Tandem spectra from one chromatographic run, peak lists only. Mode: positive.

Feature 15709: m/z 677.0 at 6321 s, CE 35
265.3; 117
476.3; 404
546.5; 186
555.7; 197
571.1; 204
582.9; 273
595.1; 672
596.7; 389
597.7; 457
603.7; 277
604.6; 378
613.0; 354
620.2; 353
628.0; 286
632.7; 550
635.8; 567
636.8; 669
637.7; 503
639.2; 138
644.7; 160
648.2; 260
648.8; 171
650.4; 282
653.1; 569
654.3; 448
655.2; 361
656.1; 338
658.1; 1000
658.8; 420
659.4; 356
660.1; 164
661.1; 296
661.8; 468
663.1; 531
665.7; 611
667.6; 869

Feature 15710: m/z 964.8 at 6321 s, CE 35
625.4; 90
680.3; 90
751.4; 214
754.1; 176
766.2; 1000
783.0; 591
804.6; 127
857.3; 493
878.3; 101
884.3; 409
885.9; 562
919.5; 202
928.8; 597
931.8; 885
934.7; 993
939.2; 854
944.8; 455
946.3; 397
959.3; 431
964.8; 494

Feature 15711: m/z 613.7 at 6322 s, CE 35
305.5; 190
306.3; 279
307.3; 1000
308.5; 127
349.3; 214
374.7; 181
417.8; 203
433.0; 146
488.2; 165
492.3; 170
494.4; 183
499.1; 162
506.6; 128
526.1; 205
533.7; 246
553.0; 118
555.2; 375
561.3; 286
565.9; 123
569.3; 406
570.4; 190
572.8; 353
581.1; 138
582.1; 253
584.2; 373
590.7; 795
592.8; 531
593.8; 202
595.2; 699
596.4; 182
601.9; 265
602.8; 750
604.8; 310
605.6; 176
606.6; 151
613.6; 394

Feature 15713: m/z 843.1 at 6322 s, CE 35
387.1; 131
502.9; 192
514.1; 89
532.6; 198
544.3; 208
562.8; 314
596.7; 89
612.7; 410
628.5; 480
643.9; 350
653.4; 309
655.8; 66
682.6; 200
687.5; 173
689.8; 778
713.9; 405
752.9; 114
758.2; 542
763.1; 1000
783.1; 173
785.2; 559
791.4; 269
796.2; 429
797.0; 319
798.6; 639
801.9; 191
813.2; 371
815.0; 485
819.2; 270
823.4; 367
824.5; 457
825.5; 898
826.4; 319
827.5; 563
830.0; 442

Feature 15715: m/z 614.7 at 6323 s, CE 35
307.2; 417
307.8; 74
308.4; 121
309.1; 74
347.2; 85
451.1; 120
506.2; 100
528.3; 88
529.7; 253
534.1; 193
534.8; 173
536.1; 133
540.0; 81
543.1; 101
547.4; 80
551.2; 264
556.9; 110
559.6; 190
568.7; 114
569.4; 110
570.4; 312
571.4; 175
573.5; 349
580.0; 173
582.8; 256
584.0; 290
585.0; 195
586.8; 83
591.5; 241
592.2; 174
593.8; 452
594.7; 278
596.4; 1000
599.1; 239
605.3; 303
606.2; 134

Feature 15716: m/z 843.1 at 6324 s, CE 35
445.2; 266
459.4; 305
503.3; 135
539.3; 194
541.2; 140
601.2; 243
681.8; 204
717.9; 181
718.9; 135
732.2; 379
734.5; 290
735.3; 132
744.3; 207
756.0; 218
762.7; 400
763.5; 203
767.3; 461
767.9; 100
773.4; 175
779.1; 416
783.7; 215
796.5; 245
797.9; 544
801.6; 322
803.2; 429
804.4; 335
805.4; 350
807.9; 335
812.4; 476
815.6; 902
824.8; 1000
826.0; 321
827.9; 266
829.0; 256
830.9; 410
831.9; 524

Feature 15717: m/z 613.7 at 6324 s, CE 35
265.0; 164
306.4; 171
307.3; 327
308.0; 319
331.2; 159
440.6; 248
497.3; 169
513.0; 247
514.7; 183
525.7; 189
531.9; 180
533.4; 317
548.0; 215
550.7; 167
564.5; 293
567.8; 306
569.6; 240
572.5; 347
573.7; 415
577.9; 173
582.9; 186
583.6; 376
584.8; 498
591.4; 279
593.0; 589
593.8; 179
595.4; 1000
596.6; 179
597.8; 477
598.5; 192
600.2; 237
601.2; 414
602.1; 488
602.8; 286
613.5; 197
614.1; 290

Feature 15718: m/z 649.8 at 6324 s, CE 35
210.2; 135
269.0; 103
337.4; 85
382.3; 111
398.1; 107
465.8; 92
495.4; 308
521.3; 225
522.8; 139
546.3; 206
552.9; 101
555.1; 187
569.6; 418
570.7; 258
592.0; 161
593.2; 206
603.3; 92
604.1; 209
605.6; 367
606.7; 248
608.3; 472
612.4; 210
613.9; 178
620.0; 191
624.6; 207
626.5; 1000
627.3; 152
628.0; 343
629.1; 285
630.7; 404
631.5; 960
634.1; 122
636.1; 186
638.8; 90
640.4; 936
641.4; 91

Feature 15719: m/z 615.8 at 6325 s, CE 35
190.1; 179
307.2; 182
323.4; 222
368.6; 105
402.1; 102
485.7; 182
496.9; 237
516.6; 138
520.5; 159
524.8; 117
532.0; 129
535.8; 518
536.8; 118
541.3; 181
553.2; 424
560.1; 114
561.9; 96
565.7; 199
569.2; 365
570.3; 179
570.9; 450
574.5; 514
575.7; 331
576.4; 473
579.1; 183
580.2; 215
587.8; 545
589.5; 216
592.6; 119
595.2; 915
597.5; 1000
598.5; 393
599.5; 236
602.7; 242
606.0; 255
607.0; 142

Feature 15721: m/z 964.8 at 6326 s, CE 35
638.2; 505
679.3; 100
765.3; 76
841.0; 317
843.4; 437
867.6; 248
881.8; 1000
884.5; 538
886.7; 116
904.0; 76
920.9; 128
921.8; 264
924.1; 469
928.7; 635
946.4; 860

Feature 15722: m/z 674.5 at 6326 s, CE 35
368.5; 99
377.5; 108
406.4; 94
443.1; 91
458.7; 83
508.3; 97
539.4; 71
562.3; 73
573.5; 194
584.4; 125
590.3; 108
593.8; 322
594.8; 125
598.1; 177
611.0; 112
617.7; 182
623.6; 70
625.2; 310
627.5; 92
630.1; 250
631.9; 84
633.6; 639
634.2; 255
636.0; 86
642.8; 100
643.6; 519
644.5; 75
646.7; 226
650.5; 338
652.0; 97
652.9; 330
656.1; 1000
659.6; 90
662.3; 213
665.2; 85
669.3; 83

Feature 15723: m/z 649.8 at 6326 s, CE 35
431.5; 188
436.2; 311
437.0; 247
501.3; 318
537.3; 252
549.6; 366
563.8; 230
569.7; 207
570.7; 973
573.1; 297
575.2; 291
577.2; 926
590.3; 265
595.8; 225
598.1; 379
600.6; 379
602.8; 237
604.0; 347
605.9; 488
607.9; 232
608.7; 646
610.3; 796
612.5; 216
621.2; 192
622.3; 604
623.1; 215
624.8; 575
626.5; 279
629.1; 920
630.9; 225
631.8; 743
632.6; 653
636.7; 1000
639.1; 937
641.8; 477
649.8; 397

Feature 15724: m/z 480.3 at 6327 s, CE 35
167.1; 236
318.7; 113
383.1; 213
385.2; 255
389.7; 189
390.8; 199
399.9; 867
401.4; 283
407.5; 235
417.6; 161
418.9; 119
422.5; 111
423.9; 193
424.9; 163
427.4; 181
434.7; 156
436.0; 349
436.9; 419
438.4; 386
439.2; 114
443.9; 284
449.2; 198
451.9; 305
452.6; 235
457.0; 250
458.0; 139
459.1; 232
461.6; 442
462.4; 1000
463.3; 333
466.0; 188
468.4; 296
471.3; 875
471.9; 355
472.6; 109
480.6; 328

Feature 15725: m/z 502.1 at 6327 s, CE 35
216.1; 82
283.0; 81
335.0; 76
411.9; 103
413.0; 63
420.1; 83
421.8; 242
422.9; 291
431.1; 233
439.8; 256
445.0; 62
455.9; 78
457.0; 126
458.9; 283
460.2; 203
460.9; 193
461.8; 235
463.3; 84
467.3; 116
474.4; 112
475.3; 190
476.1; 83
477.9; 76
478.8; 251
479.4; 117
480.9; 83
481.8; 284
482.6; 102
483.8; 1000
485.0; 263
487.5; 210
488.7; 103
490.2; 150
491.5; 288
493.3; 250
494.0; 68

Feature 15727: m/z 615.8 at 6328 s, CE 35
210.0; 178
310.4; 216
429.2; 233
469.6; 211
504.5; 244
525.6; 174
535.8; 1000
536.8; 415
541.2; 173
548.8; 150
550.4; 161
561.3; 169
562.4; 147
569.6; 302
571.1; 287
572.0; 224
574.6; 352
575.7; 468
580.4; 337
584.1; 688
585.3; 406
586.0; 142
588.0; 353
593.5; 411
594.6; 666
595.6; 258
597.2; 986
598.1; 272
599.3; 270
600.9; 186
603.5; 830
604.4; 182
606.3; 266
606.9; 132
608.4; 188
615.4; 565

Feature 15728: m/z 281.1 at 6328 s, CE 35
201.0; 33
201.8; 49
236.9; 21
239.9; 24
248.9; 67
253.0; 32
260.2; 38
262.8; 143
265.0; 1000
266.1; 29
267.0; 21
271.2; 21
271.8; 32
280.9; 24

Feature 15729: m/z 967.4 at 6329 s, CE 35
324.4; 128
348.9; 94
551.5; 202
660.6; 62
689.2; 85
733.2; 241
737.3; 224
754.6; 91
776.6; 442
798.6; 218
819.6; 204
861.8; 435
874.0; 164
922.8; 208
926.4; 77
936.9; 597
943.2; 597
945.7; 1000
952.6; 99

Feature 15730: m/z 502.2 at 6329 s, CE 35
224.2; 107
331.2; 96
336.5; 138
374.1; 90
382.1; 123
387.3; 112
395.0; 93
399.5; 80
419.9; 199
422.0; 1000
422.9; 374
434.5; 109
439.8; 214
440.7; 149
443.0; 208
447.7; 409
454.9; 161
458.0; 288
458.8; 175
460.7; 671
462.0; 484
463.2; 191
464.9; 266
470.6; 473
472.8; 134
474.9; 97
475.9; 106
478.5; 340
480.1; 686
480.9; 259
483.7; 391
484.7; 289
486.9; 226
487.5; 97
492.6; 688
493.4; 318

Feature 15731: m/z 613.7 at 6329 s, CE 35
288.2; 226
305.1; 168
307.5; 1000
439.4; 265
455.8; 180
471.9; 233
499.4; 196
505.8; 250
512.9; 258
532.6; 339
533.7; 721
534.7; 365
564.8; 299
567.7; 302
569.9; 513
571.0; 537
572.6; 709
573.5; 490
576.6; 579
578.5; 573
580.8; 255
581.6; 602
583.0; 354
586.0; 289
590.5; 865
591.7; 426
593.2; 750
595.4; 974
596.1; 695
598.9; 978
603.4; 456
604.0; 845
604.7; 275
605.9; 811
607.8; 434
613.5; 719

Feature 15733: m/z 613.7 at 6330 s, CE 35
247.2; 239
305.3; 530
306.4; 1000
307.3; 703
308.4; 704
386.1; 220
450.9; 515
455.2; 459
463.9; 684
465.2; 252
487.3; 334
489.3; 336
490.8; 334
499.4; 308
521.8; 312
527.1; 438
532.8; 636
533.6; 922
534.6; 384
536.4; 213
567.2; 316
569.1; 251
569.8; 687
572.5; 604
573.9; 714
577.8; 255
588.9; 297
590.6; 556
592.1; 540
595.4; 955
596.5; 613
600.5; 274
604.3; 223
605.0; 298
613.5; 879
614.1; 222

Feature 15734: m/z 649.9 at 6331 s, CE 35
432.5; 123
444.0; 99
506.4; 152
508.3; 232
519.1; 102
543.5; 147
551.1; 187
553.7; 162
561.8; 125
564.1; 98
565.9; 317
569.8; 601
570.9; 116
575.5; 197
586.8; 116
591.8; 109
593.1; 166
603.6; 318
605.7; 446
608.4; 271
609.5; 116
613.6; 351
619.4; 119
622.6; 146
624.3; 328
625.3; 247
627.1; 251
629.0; 629
631.4; 1000
632.2; 373
633.0; 274
636.7; 170
639.8; 256
640.4; 202
641.2; 114
649.5; 691

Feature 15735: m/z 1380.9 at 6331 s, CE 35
1309.9; 150
1362.0; 1000

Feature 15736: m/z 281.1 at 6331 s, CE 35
173.8; 27
201.0; 24
201.9; 58
236.9; 21
239.9; 20
249.0; 67
253.0; 32
262.9; 134
265.0; 1000
266.1; 70
266.9; 28
271.7; 33
272.4; 29
280.8; 25

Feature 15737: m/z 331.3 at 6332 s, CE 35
108.0; 34
207.1; 30
232.9; 29
250.5; 59
251.3; 44
252.0; 68
259.9; 62
266.9; 29
271.1; 29
271.7; 41
280.5; 29
285.0; 48
285.8; 29
287.0; 254
288.0; 100
289.8; 377
290.7; 112
291.6; 82
295.5; 69
298.7; 65
299.6; 37
300.9; 67
302.9; 105
304.1; 49
307.8; 74
308.6; 70
309.3; 76
310.9; 114
313.0; 1000
313.9; 154
319.5; 164
320.4; 32
322.0; 267
323.0; 113
325.8; 44
327.2; 32

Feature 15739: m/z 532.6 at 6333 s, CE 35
213.1; 55
282.4; 1000
283.3; 310
321.8; 195
427.4; 85
435.0; 113
442.7; 52
452.8; 499
456.3; 53
459.3; 80
460.9; 165
469.8; 129
470.6; 109
472.0; 110
479.0; 96
480.4; 68
486.6; 55
488.5; 229
489.6; 183
490.5; 56
491.9; 207
492.9; 55
497.5; 81
502.4; 183
504.7; 150
509.8; 91
511.8; 99
514.0; 367
514.8; 418
515.6; 58
516.9; 295
518.2; 178
518.9; 57
523.3; 278
524.1; 132
532.4; 215

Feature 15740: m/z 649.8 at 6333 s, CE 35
350.3; 122
383.3; 146
430.8; 187
454.0; 165
478.0; 277
491.2; 191
533.4; 108
544.5; 170
547.7; 140
561.4; 387
569.0; 167
569.8; 502
570.8; 192
573.1; 134
585.3; 154
593.2; 293
599.4; 438
601.3; 158
603.5; 189
605.4; 365
606.4; 396
608.7; 719
610.9; 469
612.8; 226
620.5; 204
621.3; 229
623.5; 148
626.1; 201
626.8; 270
628.7; 231
631.4; 948
632.5; 743
635.1; 478
636.7; 154
640.7; 1000
649.6; 374

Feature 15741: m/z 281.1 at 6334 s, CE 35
173.8; 27
201.8; 49
249.0; 72
262.9; 104
265.0; 1000
266.0; 42
271.6; 29
280.8; 32

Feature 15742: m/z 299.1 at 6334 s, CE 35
183.3; 34
192.9; 41
201.2; 29
215.1; 30
218.8; 264
219.9; 47
225.2; 22
227.0; 32
234.8; 28
238.0; 22
243.1; 46
253.1; 181
254.1; 43
255.0; 137
255.9; 45
257.3; 65
258.0; 45
258.9; 124
262.3; 25
263.9; 21
266.9; 24
268.3; 80
269.0; 41
270.9; 117
271.8; 30
276.1; 86
277.1; 24
277.9; 49
278.9; 22
280.2; 51
280.9; 1000
285.6; 39
287.7; 30
289.6; 213
290.4; 106
299.3; 64

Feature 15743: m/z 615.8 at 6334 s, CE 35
308.5; 200
350.5; 194
431.0; 167
492.7; 183
499.8; 254
506.9; 182
511.3; 342
518.1; 245
535.6; 1000
536.8; 497
541.8; 178
553.6; 332
555.1; 426
558.9; 332
561.3; 250
564.3; 244
566.2; 268
570.0; 245
572.0; 174
574.8; 902
576.0; 812
580.6; 778
584.6; 180
585.8; 483
592.2; 241
593.9; 211
594.8; 531
597.5; 583
598.4; 541
600.0; 315
601.1; 713
602.0; 229
604.0; 185
605.1; 766
606.5; 295
607.6; 187

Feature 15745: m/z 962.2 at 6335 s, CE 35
594.5; 122
774.4; 250
789.7; 89
816.4; 258
826.4; 149
853.1; 172
858.1; 142
873.0; 195
880.9; 422
882.0; 474
907.6; 496
908.9; 482
910.2; 188
913.5; 188
915.5; 72
916.3; 65
917.9; 650
920.6; 1000
931.5; 172
932.7; 321
943.5; 141
946.6; 810
959.5; 281

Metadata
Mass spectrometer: LTQ-FT (Thermo Fisher Scientific)
Run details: blank injection
Title: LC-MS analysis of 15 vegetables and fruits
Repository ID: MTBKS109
